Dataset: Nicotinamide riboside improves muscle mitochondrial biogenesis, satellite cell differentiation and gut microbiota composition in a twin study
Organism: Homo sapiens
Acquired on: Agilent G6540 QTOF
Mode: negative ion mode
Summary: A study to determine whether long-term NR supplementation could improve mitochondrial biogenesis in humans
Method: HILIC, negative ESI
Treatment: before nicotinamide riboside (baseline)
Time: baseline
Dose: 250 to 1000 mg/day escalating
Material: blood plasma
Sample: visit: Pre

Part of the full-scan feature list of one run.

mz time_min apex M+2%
854.591 0.66 1.2e4 23
812.579 0.66 2.7e3 -
826.560 0.67 3.1e4 -
825.547 0.67 3.3e3 -
368.991 0.67 2.8e3 -
341.000 0.67 2.7e3 -
426.991 0.67 2.3e3 -
212.990 0.67 1.8e3 -
280.986 0.67 1.8e3 -
828.575 0.68 1.8e4 -
830.591 0.68 1.7e4 20
599.001 0.68 1.9e3 -
290.999 0.68 1.8e3 -
552.999 0.68 1.8e3 -
802.562 0.69 8.1e4 -
800.545 0.69 3.7e3 -
294.986 0.69 3.3e3 -
424.990 0.69 1.8e3 -
776.545 0.70 2.8e3 -
748.527 0.71 4.2e3 -
762.508 0.73 3.1e3 -
103.040 0.77 3.0e3 -
314.991 0.78 2.2e3 -
316.991 0.78 1.9e3 -
870.547 0.78 1.8e3 -
117.056 0.79 1.2e4 -
129.056 0.93 3.6e4 -
831.621 0.95 3.1e3 -
815.553 0.95 1.9e3 -
748.568 0.96 2.7e3 -
764.555 0.98 9.9e3 14
762.541 0.98 6.5e3 -
61.988 0.98 2.2e3 -
750.541 0.98 1.8e3 -
736.525 0.99 2.9e3 22
747.565 1.00 5.5e3 -
745.550 1.02 3.9e3 -
168.990 1.02 1.9e3 -
162.983 1.03 4.2e3 -
719.534 1.03 4.1e3 -
259.000 1.03 3.5e3 -
302.991 1.03 2.4e3 -
648.999 1.03 1.7e3 104
178.051 1.04 9.7e4 -
112.986 1.04 9.5e4 1
103.040 1.04 2.0e4 -
238.077 1.04 1.6e4 -
129.056 1.04 7.7e3 -
244.988 1.04 3.9e3 -
390.999 1.04 3.5e3 -
194.990 1.04 3.4e3 -
422.999 1.04 2.6e3 -
449.002 1.04 2.4e3 -
291.001 1.04 2.4e3 -
293.177 1.04 2.4e3 -
368.990 1.04 2.3e3 -
373.000 1.04 2.2e3 -
596.999 1.04 2.2e3 -
426.990 1.04 2.0e3 -
462.999 1.04 2.0e3 -
599.000 1.04 2.0e3 -
645.000 1.04 1.9e3 -
360.990 1.04 1.9e3 -
640.999 1.04 1.8e3 -
240.991 1.04 1.8e3 -
392.990 1.04 1.8e3 -
464.999 1.04 1.7e3 -
633.000 1.04 1.7e3 -
647.002 1.05 1.8e3 -
448.307 1.07 3.9e3 -
115.040 1.10 9.6e3 -
568.361 1.15 6.1e3 -
636.348 1.15 2.0e3 -
566.345 1.17 6.5e3 -
524.336 1.17 1.7e3 -
564.330 1.20 1.0e4 -
632.316 1.20 2.2e3 -
540.330 1.22 2.2e4 6
608.317 1.22 4.8e3 -
530.302 1.22 2.8e3 -
612.331 1.23 3.2e3 29
588.329 1.26 7.7e3 -
558.329 1.26 2.2e3 -
568.362 1.27 2.7e4 6
636.349 1.27 3.2e3 -
590.344 1.27 2.5e3 -
1091.720 1.27 2.1e3 -
1089.706 1.28 2.5e3 -
566.346 1.29 3.0e4 -
634.332 1.29 3.3e3 -
1087.693 1.30 2.8e3 -
556.315 1.30 2.6e3 -
1085.675 1.31 2.7e3 -
554.343 1.31 2.1e3 -
632.318 1.32 3.1e3 -
1083.660 1.32 2.9e3 -
554.304 1.32 2.1e3 -
504.309 1.32 2.0e3 -
564.331 1.33 3.8e4 -
1059.661 1.34 5.1e3 37
480.310 1.35 3.6e3 -
540.331 1.36 7.8e4 6
1035.662 1.36 9.9e3 19
1530.991 1.36 2.1e3 -
608.319 1.37 5.8e3 -
530.302 1.37 3.1e3 -
538.316 1.39 2.9e3 -
526.318 1.40 2.2e3 -
584.356 1.41 4.9e3 -
244.988 1.41 2.3e3 -
496.999 1.43 1.8e3 -
294.987 1.44 2.3e3 -
512.299 1.46 3.1e3 -
556.324 1.46 2.4e3 -
455.002 1.46 1.7e3 -
89.025 1.47 2.8e3 -
576.248 1.51 2.4e3 -
574.250 1.51 2.3e3 -
344.987 1.54 2.2e3 -
324.990 1.57 2.9e3 -
357.056 1.58 1.0e4 -
333.093 1.58 4.8e3 -
289.068 1.58 4.5e3 -
243.062 1.59 6.2e3 -
279.040 1.59 2.7e3 -
524.277 1.81 3.8e3 -
500.278 1.85 3.8e3 -
185.032 1.87 2.9e3 -
228.037 1.88 3.5e3 -
480.310 1.89 2.2e3 -
478.294 1.91 2.9e3 -
294.987 1.94 1.9e3 -
476.278 1.97 5.9e3 -
263.104 1.98 6.6e3 -
452.278 2.03 2.5e3 -
182.032 2.12 3.7e3 -
294.986 2.29 1.9e3 -
344.990 2.49 2.1e3 -
268.987 2.49 2.0e3 -
209.067 2.50 1.5e4 -
394.989 2.50 1.8e3 -
199.038 2.51 4.9e3 -
201.035 2.51 2.3e3 -
376.991 2.52 2.1e3 -
342.030 2.62 1.9e3 -
228.037 2.66 3.4e3 -
318.987 3.02 2.0e3 -
350.991 3.06 1.9e3 -
268.986 3.11 1.9e3 -
196.947 3.16 2.4e3 -
548.767 3.17 3.9e3 -
632.728 3.17 3.2e3 -
464.806 3.18 3.0e3 -
884.609 3.18 3.0e3 95
968.572 3.18 2.3e3 91
718.686 3.18 1.9e3 -
1052.534 3.18 1.9e3 82
800.651 3.19 3.0e3 72
884.614 3.19 2.9e3 98
1138.494 3.19 1.7e3 -
716.689 3.20 3.4e3 -
550.766 3.21 1.9e3 -
128.960 3.22 4.7e4 9
296.882 3.22 7.1e3 -
380.844 3.22 5.3e3 -
212.921 3.22 3.3e3 -
298.881 3.22 2.0e3 -
120.927 3.25 1.7e3 -
118.931 3.26 4.2e3 -
1006.075 3.27 1.8e3 -
108.902 3.28 1.1e4 -
1004.080 3.28 2.0e3 -
1002.082 3.28 1.7e3 -
112.896 3.37 1.9e3 -
110.899 3.38 7.4e3 -
92.928 3.39 4.1e3 -
258.764 3.39 2.1e3 -
134.865 3.40 2.2e3 -
160.842 3.40 2.2e3 -
955.973 3.40 2.1e3 -
354.990 3.40 1.8e3 -
1004.079 3.40 1.7e3 -
334.694 3.40 1.7e3 -
94.925 3.42 3.3e3 -
332.697 3.42 2.0e3 -
416.999 3.42 1.9e3 -
422.999 3.42 1.8e3 -
132.868 3.43 1.8e3 -
326.991 3.44 2.3e3 -
294.987 3.44 1.8e3 -
302.990 3.45 1.9e3 -
376.990 3.49 2.2e3 -
244.989 3.56 1.8e3 -
374.991 3.68 2.0e3 -
186.103 3.69 1.8e3 -
368.990 3.70 1.8e3 -
450.991 3.70 1.7e3 -
394.986 3.71 1.8e3 -
243.062 3.73 4.6e3 -
218.989 3.73 1.7e3 -
